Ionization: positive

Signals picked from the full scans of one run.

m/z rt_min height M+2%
165.055 4.68 2.8e1 -
545.195 4.69 6.8e1 -
287.128 4.69 3.1e1 -
584.239 4.71 2.5e1 -
423.124 4.72 2.7e1 -
287.053 4.73 2.4e1 -
578.155 4.73 2.4e1 -
736.397 4.74 2.3e1 -
341.148 4.74 2.2e1 -
451.121 4.74 4.4e1 -
831.229 4.75 4.7e1 -
709.228 4.75 2.2e1 -
625.182 4.76 5.5e1 -
186.960 4.77 2.6e1 -
787.206 4.79 4.5e1 -
411.198 4.80 3.7e1 -
578.164 4.81 3.2e1 -
128.952 4.82 3.9e1 -
596.168 4.83 5.1e1 -
759.023 4.83 2.6e1 -
855.136 4.84 6.1e1 -
165.054 4.84 2.3e1 -
375.010 4.84 2.2e1 -
147.043 4.85 6.9e1 -
854.133 4.85 6.4e1 -
1601.434 4.85 5.7e1 -
624.270 4.85 4.1e1 -
856.152 4.85 3.6e1 -
679.098 4.85 2.9e1 -
428.068 4.85 2.9e1 -
761.387 4.85 2.0e1 -
800.208 4.85 4.3e1 -
1626.377 4.85 3.4e1 -
817.201 4.85 2.4e1 -
1571.423 4.86 7.0e1 -
177.054 4.86 6.6e1 -
1624.355 4.86 3.8e1 -
1293.349 4.86 3.7e1 -
745.544 4.86 3.7e1 -
1593.417 4.86 3.2e1 -
1511.421 4.87 5.2e1 -
1563.390 4.87 4.3e1 -
764.182 4.87 3.7e1 -
211.132 4.87 1.8e1 -
770.201 4.88 6.8e1 -
1263.341 4.88 5.9e1 -
797.660 4.88 4.4e1 -
826.137 4.88 4.3e1 -
798.670 4.88 2.4e1 -
1564.365 4.89 5.8e1 -
785.187 4.89 3.8e1 -
786.203 4.89 2.3e1 -
414.064 4.89 2.1e1 -
824.621 4.89 1.9e1 -
625.184 4.90 7.4e1 -
626.287 4.91 3.9e1 -
348.082 4.92 5.0e1 -
547.121 4.92 2.9e1 -
186.956 4.92 2.6e1 -
851.259 4.93 4.5e1 -
852.273 4.93 2.3e1 -
463.124 4.94 5.3e1 -
130.967 4.94 5.0e1 -
321.057 4.94 3.3e1 -
433.073 4.95 6.2e1 -
175.149 4.95 5.8e1 -
596.288 4.95 4.1e1 -
579.170 4.96 7.6e1 -
581.150 4.96 4.6e1 -
111.982 4.96 2.0e1 -
273.167 4.96 1.9e1 -
567.166 4.97 6.1e1 -
355.120 4.97 5.6e1 -
182.188 4.98 8.4e1 -
495.136 4.98 3.8e1 -
672.188 5.01 4.3e1 -
594.264 5.01 7.8e1 -
624.282 5.01 4.2e1 -
594.272 5.02 7.0e1 -
819.387 5.02 2.3e1 -
189.090 5.03 3.3e1 -
570.324 5.03 2.1e1 -
661.172 5.04 7.5e1 -
209.154 5.04 7.3e1 -
1330.313 5.04 3.4e1 -
701.171 5.05 5.1e1 -
493.132 5.05 4.1e1 -
677.164 5.05 2.5e1 -
331.083 5.07 4.8e1 -
596.278 5.07 5.1e1 -
186.959 5.07 2.7e1 -
510.128 5.10 2.5e1 -
401.161 5.11 2.6e1 -
603.198 5.11 2.2e1 -
448.177 5.12 5.4e1 -
307.100 5.12 5.2e1 -
127.039 5.12 2.6e1 -
838.725 5.12 5.1e1 -
763.194 5.12 4.3e1 -
552.259 5.13 7.9e1 -
838.734 5.13 4.3e1 -
358.268 5.13 3.8e1 -
596.174 5.14 3.1e1 -
771.711 5.14 2.0e1 -
393.206 5.16 5.7e1 -
824.139 5.17 2.5e1 -
186.955 5.17 2.1e1 -
588.318 5.18 5.4e1 -
800.177 5.18 2.7e1 -
550.243 5.18 1.9e1 -
641.211 5.18 1.9e1 -
341.140 5.20 2.1e1 -
543.174 5.20 1.9e1 -
451.134 5.20 1.8e1 -
433.112 5.21 7.8e1 -
477.285 5.21 5.9e1 -
357.129 5.22 6.1e1 -
105.032 5.23 2.5e1 -
401.156 5.24 4.7e1 -
463.123 5.24 2.9e1 -
550.242 5.26 2.8e1 -
590.068 5.29 2.8e1 -
773.215 5.29 2.7e1 -
592.056 5.29 6.3e1 -
1532.298 5.29 4.1e1 -
469.044 5.29 3.7e1 -
636.043 5.29 2.4e1 -
1499.346 5.29 2.1e1 -
829.183 5.30 8.5e1 -
757.195 5.30 6.8e1 -
771.228 5.30 6.0e1 -
525.123 5.30 4.9e1 -
588.079 5.31 7.8e1 -
523.253 5.31 3.3e1 -
1041.175 5.31 3.0e1 -
509.131 5.31 3.0e1 -
983.248 5.31 2.9e1 -
747.233 5.31 2.3e1 -
956.255 5.32 4.4e1 -
999.240 5.32 2.9e1 -
689.211 5.32 2.3e1 -
508.112 5.33 3.9e1 -
845.212 5.34 5.4e1 -
948.118 5.34 2.0e1 -
351.069 5.34 5.3e1 -
195.138 5.36 8.3e1 -
266.064 5.36 2.4e1 -
267.068 5.36 2.2e1 -
133.100 5.36 1.9e1 -
867.258 5.40 1.8e1 -
141.960 5.40 4.1e1 -
837.264 5.40 2.5e1 -
130.969 5.41 4.4e1 -
111.019 5.42 4.4e1 -
520.235 5.43 4.5e1 -
775.204 5.44 4.7e1 -
186.955 5.45 2.8e1 -
149.026 5.45 1.9e1 -
520.228 5.46 3.6e1 -
491.114 5.48 5.5e1 -
130.967 5.48 5.3e1 -
661.210 5.48 1.8e1 -
175.148 5.49 3.6e1 -
509.134 5.50 2.4e1 -
401.161 5.51 2.3e1 -
963.272 5.52 2.7e1 -
790.144 5.53 3.7e1 -
782.294 5.53 3.1e1 -
764.182 5.53 2.9e1 -
285.165 5.53 2.2e1 -
492.119 5.53 2.1e1 -
771.211 5.54 5.3e1 -
514.142 5.54 5.3e1 -
714.202 5.54 5.2e1 -
649.260 5.54 3.5e1 -
177.056 5.54 2.9e1 -
672.197 5.54 2.2e1 -
492.128 5.54 2.1e1 -
723.234 5.54 2.1e1 -
671.203 5.55 6.3e1 -
761.221 5.56 8.5e1 -
835.261 5.56 7.0e1 -
715.190 5.56 6.2e1 -
836.278 5.56 2.2e1 -
620.223 5.56 1.9e1 -
317.247 5.58 3.7e1 -
613.298 5.58 2.2e1 -
111.983 5.58 2.1e1 -
596.288 5.58 1.9e1 -
186.958 5.60 3.3e1 -
497.201 5.61 3.3e1 -
113.964 5.62 5.8e1 -
741.229 5.62 4.2e1 -
431.160 5.62 2.1e1 -
519.253 5.65 3.9e1 -
563.282 5.66 7.7e1 -
297.218 5.66 2.1e1 -
601.312 5.67 2.8e1 -
551.142 5.67 2.1e1 -
429.116 5.67 2.7e1 -
804.256 5.68 3.1e1 -
743.240 5.69 3.9e1 -
589.156 5.70 4.5e1 -
711.187 5.73 5.4e1 -
493.138 5.73 4.5e1 -
515.248 5.73 3.4e1 -
186.957 5.74 3.5e1 -
253.140 5.77 3.3e1 -
331.080 5.78 5.5e1 -
635.282 5.80 4.7e1 -
451.246 5.80 2.4e1 -
1429.453 5.81 6.6e1 -
613.297 5.82 2.2e1 -
745.193 5.83 1.9e1 -
719.222 5.83 5.7e1 -
219.100 5.83 4.4e1 -
754.251 5.83 3.6e1 -
112.015 5.86 2.2e1 -
227.022 5.88 2.8e1 -
775.216 5.89 2.9e1 -
139.036 5.89 7.0e1 -
121.026 5.89 3.2e1 -
237.957 5.90 5.5e1 -
1027.304 5.94 2.5e1 -
1467.087 5.95 3.6e1 -
186.959 5.96 3.2e1 -
687.195 5.98 4.8e1 -
801.206 5.98 1.9e1 -
745.199 5.99 3.2e1 -
631.158 6.04 4.4e1 -
469.109 6.05 6.3e1 -
128.950 6.05 4.8e1 -
353.084 6.05 2.9e1 -
776.216 6.06 3.4e1 -
128.953 6.09 5.1e1 -
827.251 6.09 2.1e1 -
515.119 6.10 2.8e1 -
331.075 6.11 3.8e1 -
527.156 6.11 3.6e1 -
833.244 6.11 2.1e1 -
671.196 6.11 4.8e1 -
629.126 6.12 5.1e1 -
711.192 6.12 4.4e1 -
186.961 6.12 3.0e1 -
1048.145 6.12 2.1e1 -
130.967 6.14 6.0e1 -
112.016 6.16 2.4e1 -
113.964 6.17 6.4e1 -
141.959 6.18 4.3e1 -
186.956 6.20 4.3e1 -
824.325 6.22 2.6e1 -
447.220 6.22 2.4e1 -
130.964 6.22 4.8e1 -
1461.826 6.23 6.8e1 -
643.170 6.23 3.4e1 -
823.331 6.23 3.1e1 -
659.199 6.24 3.8e1 -
112.954 6.27 1.9e1 -
316.157 6.27 4.1e1 -
509.146 6.29 3.9e1 -
186.956 6.29 3.5e1 -
331.085 6.29 3.2e1 -
331.081 6.30 3.2e1 -
599.179 6.31 2.5e1 -
209.155 6.31 2.2e1 -
482.324 6.32 2.1e1 -
179.143 6.33 7.6e1 -
683.356 6.33 3.8e1 -
714.295 6.33 3.0e1 -
413.136 6.33 2.7e1 -
643.372 6.33 1.9e1 -
161.133 6.33 4.6e1 -
413.148 6.33 2.2e1 -
257.227 6.35 2.7e1 -
475.121 6.35 2.4e1 -
669.180 6.36 5.5e1 -
515.120 6.36 3.3e1 -
111.984 6.36 2.1e1 -
447.223 6.37 4.3e1 -
478.145 6.37 3.1e1 -
1226.467 6.38 2.3e1 -
1225.442 6.38 2.7e1 -
128.954 6.39 4.1e1 -
866.301 6.39 2.8e1 -
810.273 6.40 8.5e1 -
556.154 6.40 7.6e1 -
817.190 6.40 5.8e1 -
779.228 6.40 5.6e1 -
833.167 6.40 4.7e1 -
799.263 6.40 2.7e1 -
805.221 6.40 2.5e1 -
1335.408 6.40 2.0e1 -
479.138 6.40 2.0e1 -
255.211 6.41 6.5e1 -
1539.480 6.41 6.3e1 56
806.192 6.41 6.3e1 -
1574.505 6.41 6.2e1 -
281.227 6.41 5.8e1 -
879.153 6.41 3.5e1 -
880.181 6.41 2.6e1 -
1196.306 6.41 2.1e1 -
177.053 6.42 4.8e1 -
605.288 6.42 3.6e1 -
418.078 6.42 2.9e1 -
600.335 6.42 2.9e1 -
548.280 6.42 2.8e1 -
809.203 6.42 2.3e1 -
832.139 6.43 4.1e1 -
749.229 6.45 2.4e1 -
729.202 6.47 7.1e1 -
166.088 6.47 2.4e1 -
269.134 6.47 2.2e1 -
730.217 6.49 2.6e1 -
186.957 6.50 3.8e1 -
779.245 6.53 2.4e1 -
111.985 6.54 2.7e1 -
764.395 6.60 2.3e1 -
271.205 6.61 2.9e1 -
769.362 6.62 2.9e1 -
549.305 6.63 6.5e1 -
1461.745 6.64 5.0e1 -
315.231 6.65 5.2e1 -
115.964 6.70 1.9e1 -
111.982 6.71 2.5e1 -
169.975 6.71 2.0e1 -
1461.579 6.72 3.2e1 -
843.232 6.74 2.8e1 -
141.963 6.75 3.2e1 -
557.161 6.76 3.6e1 -
803.246 6.77 2.3e1 -
822.247 6.77 1.8e1 -
128.951 6.78 5.5e1 -
821.233 6.78 2.6e1 -
186.958 6.79 3.9e1 -
110.018 6.82 2.1e1 -
877.250 6.84 1.9e1 -
111.982 6.88 2.5e1 -
599.177 6.90 2.9e1 -
115.965 6.90 2.1e1 -
111.987 6.91 1.9e1 -
415.152 6.96 2.2e1 -
1461.809 6.97 4.1e1 -
113.965 6.99 6.1e1 -
141.957 6.99 3.3e1 -
498.141 7.00 1.9e1 -
821.223 7.02 2.0e1 -
128.954 7.03 4.7e1 -
186.959 7.03 3.8e1 -
491.143 7.04 2.1e1 -
715.065 7.07 1.9e1 -
330.076 7.08 2.6e1 -
839.234 7.09 3.0e1 -
714.065 7.09 3.1e1 -
645.286 7.11 2.0e1 -
141.958 7.12 2.8e1 -
384.147 7.12 2.8e1 -
301.069 7.13 4.4e1 -
549.125 7.13 2.4e1 -
708.367 7.15 2.9e1 -
360.276 7.16 5.1e1 -
159.117 7.16 4.6e1 -
387.143 7.16 3.0e1 -
235.170 7.17 3.7e1 -
709.375 7.17 2.9e1 -
506.361 7.17 1.9e1 -
374.292 7.18 6.7e1 -
177.126 7.18 5.9e1 -
365.139 7.18 5.8e1 -
505.350 7.18 5.2e1 -
311.216 7.18 3.5e1 -
621.432 7.18 3.0e1 -
487.332 7.18 2.5e1 -
149.133 7.19 8.7e1 -
266.061 7.19 7.9e1 -
715.376 7.19 7.7e1 -
714.381 7.19 7.3e1 -
213.149 7.19 4.5e1 -
680.449 7.19 4.5e1 -
346.258 7.19 3.6e1 -
133.102 7.19 3.3e1 -
692.362 7.19 2.5e1 -
585.409 7.19 2.2e1 -
385.151 7.20 7.7e1 -
1092.494 7.20 2.0e1 -
167.146 7.20 2.0e1 -
497.136 7.23 6.4e1 -
661.273 7.24 2.5e1 -
675.238 7.25 2.0e1 -
676.251 7.25 2.0e1 -
186.961 7.26 3.5e1 -
115.964 7.26 2.5e1 -
297.225 7.26 2.3e1 -
528.163 7.29 6.2e1 -
141.962 7.29 3.2e1 -
112.014 7.30 3.2e1 -
115.967 7.34 1.9e1 -
141.958 7.35 3.5e1 -
111.984 7.40 2.4e1 -
401.178 7.44 4.6e1 -
283.063 7.48 2.6e1 -
